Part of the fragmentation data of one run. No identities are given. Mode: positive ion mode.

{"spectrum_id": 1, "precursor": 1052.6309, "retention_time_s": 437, "moz": [496.339, 184.073, 497.342, 104.106, 478.330, 498.346], "RelativeIntensity": [100, 26, 24, 9, 5, 4]}

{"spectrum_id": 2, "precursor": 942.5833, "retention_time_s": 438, "moz": [496.339, 184.073, 497.343, 104.107, 478.329, 498.343, 185.076], "RelativeIntensity": [100, 39, 22, 14, 8, 4, 3]}

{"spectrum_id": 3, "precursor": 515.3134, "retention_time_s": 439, "moz": [459.247, 104.107, 313.273, 146.981, 478.328, 184.075, 216.978, 86.096, 240.101, 415.225, 449.195, 479.331, 478.258, 314.277], "RelativeIntensity": [100, 59, 35, 23, 12, 8, 6, 5, 5, 5, 4, 4, 3, 3]}

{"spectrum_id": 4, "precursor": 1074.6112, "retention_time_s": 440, "moz": [518.321, 496.339, 459.250, 519.326, 104.106, 184.073, 497.341, 460.252, 478.327, 520.331, 539.279, 105.111, 498.350, 258.112], "RelativeIntensity": [100, 85, 31, 28, 25, 24, 20, 10, 6, 5, 2, 2, 2, 2]}

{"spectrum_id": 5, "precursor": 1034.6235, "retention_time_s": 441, "moz": [496.340, 184.073, 497.343, 104.107, 478.325, 518.323, 479.330, 498.352], "RelativeIntensity": [100, 33, 22, 13, 8, 4, 2, 2]}

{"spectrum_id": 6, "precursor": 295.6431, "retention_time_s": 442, "moz": [256.004, 214.940, 237.995, 184.073, 274.012, 231.941, 102.092, 272.992, 210.944, 202.938, 196.930, 258.002, 257.004, 223.993], "RelativeIntensity": [100, 38, 38, 20, 16, 15, 15, 13, 11, 10, 10, 10, 10, 9]}

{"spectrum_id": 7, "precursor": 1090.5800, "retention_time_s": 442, "moz": [104.106, 496.340, 184.072, 1090.586, 518.319, 497.339, 478.327, 595.235, 539.292, 313.267, 459.242, 105.110, 239.234, 498.354], "RelativeIntensity": [100, 73, 34, 25, 16, 12, 11, 11, 10, 9, 8, 7, 5, 5]}

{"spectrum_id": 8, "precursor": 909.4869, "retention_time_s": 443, "moz": [909.485, 104.106, 518.318, 496.331, 681.340, 631.249, 595.245, 519.328, 313.273, 478.319, 184.068, 240.135, 601.255], "RelativeIntensity": [100, 26, 20, 19, 11, 11, 11, 9, 6, 6, 6, 6, 5]}

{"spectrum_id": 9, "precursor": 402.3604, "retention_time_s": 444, "moz": [283.263, 115.961, 284.265, 402.358, 247.934, 148.957, 229.927, 373.962, 395.969, 339.218, 397.958, 117.962, 121.954, 331.954], "RelativeIntensity": [100, 12, 9, 8, 7, 7, 6, 6, 5, 5, 5, 5, 5, 4]}

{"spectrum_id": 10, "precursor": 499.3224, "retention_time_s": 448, "moz": [184.073, 104.107, 185.076, 124.999, 496.338, 236.150, 497.341, 313.274, 258.107, 86.096, 478.327], "RelativeIntensity": [100, 16, 10, 6, 5, 5, 4, 3, 2, 2, 2]}

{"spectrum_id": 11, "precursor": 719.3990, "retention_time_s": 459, "moz": [719.396, 491.263, 469.201, 492.265, 470.204, 251.131, 307.225, 127.039, 717.433, 285.107, 98.059, 203.051, 243.085, 97.067], "RelativeIntensity": [100, 26, 12, 7, 2, 2, 2, 2, 1, 1, 1, 1, 1, 1]}

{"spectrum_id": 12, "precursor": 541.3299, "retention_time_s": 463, "moz": [485.263, 104.107, 339.289, 146.982, 184.073, 539.322, 504.348, 216.979, 339.220, 475.207, 86.097, 441.238, 486.270, 240.100], "RelativeIntensity": [100, 72, 32, 26, 16, 15, 14, 7, 7, 7, 7, 6, 6, 5]}

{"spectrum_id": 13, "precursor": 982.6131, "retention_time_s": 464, "moz": [522.355, 184.072, 104.107, 523.359, 504.347, 544.340, 524.364, 335.264, 185.078, 522.257, 339.294, 545.339, 258.109], "RelativeIntensity": [100, 66, 34, 32, 11, 7, 6, 4, 3, 3, 3, 3, 2]}

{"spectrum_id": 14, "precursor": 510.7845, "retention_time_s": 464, "moz": [184.073, 104.106, 317.179, 367.174, 195.007, 218.994, 504.336, 258.108, 124.998, 331.156, 318.183, 185.079, 117.075, 220.992], "RelativeIntensity": [100, 15, 11, 8, 7, 7, 6, 5, 5, 5, 5, 5, 4, 4]}

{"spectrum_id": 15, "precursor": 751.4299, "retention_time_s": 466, "moz": [751.423, 491.262, 283.152, 492.271, 622.022, 436.188, 720.379, 437.415, 501.235, 151.112], "RelativeIntensity": [100, 13, 9, 5, 4, 4, 3, 3, 3, 3]}

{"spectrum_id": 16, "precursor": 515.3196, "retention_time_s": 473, "moz": [515.319, 184.073, 104.106, 259.086, 189.994, 335.257, 367.173, 261.027, 254.970, 349.170, 267.174, 200.982, 259.115, 265.096], "RelativeIntensity": [100, 10, 7, 5, 5, 5, 5, 4, 4, 4, 4, 4, 3, 3]}

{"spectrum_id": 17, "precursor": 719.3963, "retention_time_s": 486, "moz": [719.397, 441.176, 519.296, 520.284, 107.083, 223.097, 442.150, 677.101], "RelativeIntensity": [100, 23, 13, 5, 4, 3, 3, 3]}

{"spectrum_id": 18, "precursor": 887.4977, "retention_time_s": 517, "moz": [887.497, 631.241, 659.365, 289.164, 281.142, 183.120, 267.154], "RelativeIntensity": [100, 17, 7, 7, 6, 6, 6]}

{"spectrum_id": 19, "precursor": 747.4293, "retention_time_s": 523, "moz": [747.431, 519.294, 469.202, 104.105, 520.299, 184.069, 209.075, 623.027, 255.121, 383.204, 102.067, 191.001, 195.069, 93.066], "RelativeIntensity": [100, 34, 13, 8, 7, 7, 5, 5, 4, 4, 4, 4, 4, 4]}

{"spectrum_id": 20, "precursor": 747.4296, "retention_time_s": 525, "moz": [747.429, 519.292, 469.206, 520.297, 211.135, 497.302, 104.108, 251.132, 488.283, 91.033, 243.083, 184.070, 622.040, 293.059], "RelativeIntensity": [100, 21, 14, 6, 3, 3, 3, 3, 2, 2, 2, 2, 2, 2]}

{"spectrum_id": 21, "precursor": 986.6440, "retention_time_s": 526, "moz": [524.371, 184.073, 525.373, 104.105, 506.365, 185.077, 487.275, 526.384, 546.342, 525.315], "RelativeIntensity": [100, 41, 34, 20, 7, 6, 3, 3, 2, 2]}

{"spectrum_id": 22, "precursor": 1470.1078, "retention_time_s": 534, "moz": [280.127, 427.193, 267.150, 473.198, 254.113, 120.082, 455.181, 263.105, 295.143, 939.416, 357.189, 512.213, 938.389, 590.264], "RelativeIntensity": [100, 32, 22, 20, 19, 18, 16, 13, 13, 12, 11, 11, 11, 10]}

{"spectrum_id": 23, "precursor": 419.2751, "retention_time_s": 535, "moz": [419.275, 155.010, 98.983, 293.134, 339.219, 333.155, 142.058, 331.183, 183.038, 135.081], "RelativeIntensity": [100, 18, 7, 6, 2, 2, 2, 2, 1, 1]}

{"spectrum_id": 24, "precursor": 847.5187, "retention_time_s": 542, "moz": [847.519, 519.290, 313.272, 333.152, 569.280, 317.174, 622.018, 351.226, 619.422, 113.062, 121.106, 429.243, 367.192, 845.450], "RelativeIntensity": [100, 18, 17, 10, 10, 6, 6, 5, 5, 5, 5, 5, 5, 5]}

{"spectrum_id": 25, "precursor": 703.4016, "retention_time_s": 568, "moz": [703.403, 184.073, 491.261, 453.208, 185.073, 622.044, 492.268, 121.097, 235.127, 296.957, 313.272, 111.044, 86.100, 209.113], "RelativeIntensity": [100, 27, 21, 15, 7, 7, 7, 6, 6, 6, 5, 5, 5, 5]}

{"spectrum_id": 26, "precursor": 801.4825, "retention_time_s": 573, "moz": [801.475, 799.462, 491.260, 184.072, 333.203, 737.939, 551.279, 256.222, 719.915, 492.274, 334.207, 415.314, 545.333, 173.133], "RelativeIntensity": [100, 28, 13, 11, 9, 9, 8, 7, 7, 6, 5, 5, 5, 5]}

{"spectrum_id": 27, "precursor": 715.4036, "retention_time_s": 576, "moz": [715.403, 491.263, 465.204, 492.268, 184.075, 467.365, 243.086, 493.274, 308.241, 247.136, 213.012, 307.235, 466.216], "RelativeIntensity": [100, 26, 8, 7, 5, 4, 4, 4, 3, 3, 3, 3, 3]}

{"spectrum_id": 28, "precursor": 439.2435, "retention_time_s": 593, "moz": [337.204, 319.192, 338.213, 361.213, 360.217, 253.078, 110.970, 141.953, 175.031], "RelativeIntensity": [100, 55, 16, 7, 6, 6, 5, 5, 5]}

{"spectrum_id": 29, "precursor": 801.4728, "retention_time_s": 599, "moz": [801.474, 491.265, 184.072, 739.950, 137.047, 492.255, 351.174, 368.249, 737.936, 335.151, 285.126, 719.923, 185.059, 216.155], "RelativeIntensity": [100, 16, 9, 8, 8, 7, 7, 6, 6, 6, 5, 5, 5, 5]}

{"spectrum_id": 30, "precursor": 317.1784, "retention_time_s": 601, "moz": [317.179, 245.108, 110.972, 189.039, 279.128, 128.985, 209.085, 145.101, 239.095, 146.994, 183.031, 187.116, 315.166, 213.082], "RelativeIntensity": [100, 7, 7, 7, 7, 6, 6, 5, 5, 4, 4, 4, 4, 4]}

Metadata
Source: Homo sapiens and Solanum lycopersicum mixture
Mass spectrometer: maXis
Material: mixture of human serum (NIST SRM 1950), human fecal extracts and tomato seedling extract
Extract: 70/30 methanol/water, SPE Oasis HLB
Serum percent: 50
Study: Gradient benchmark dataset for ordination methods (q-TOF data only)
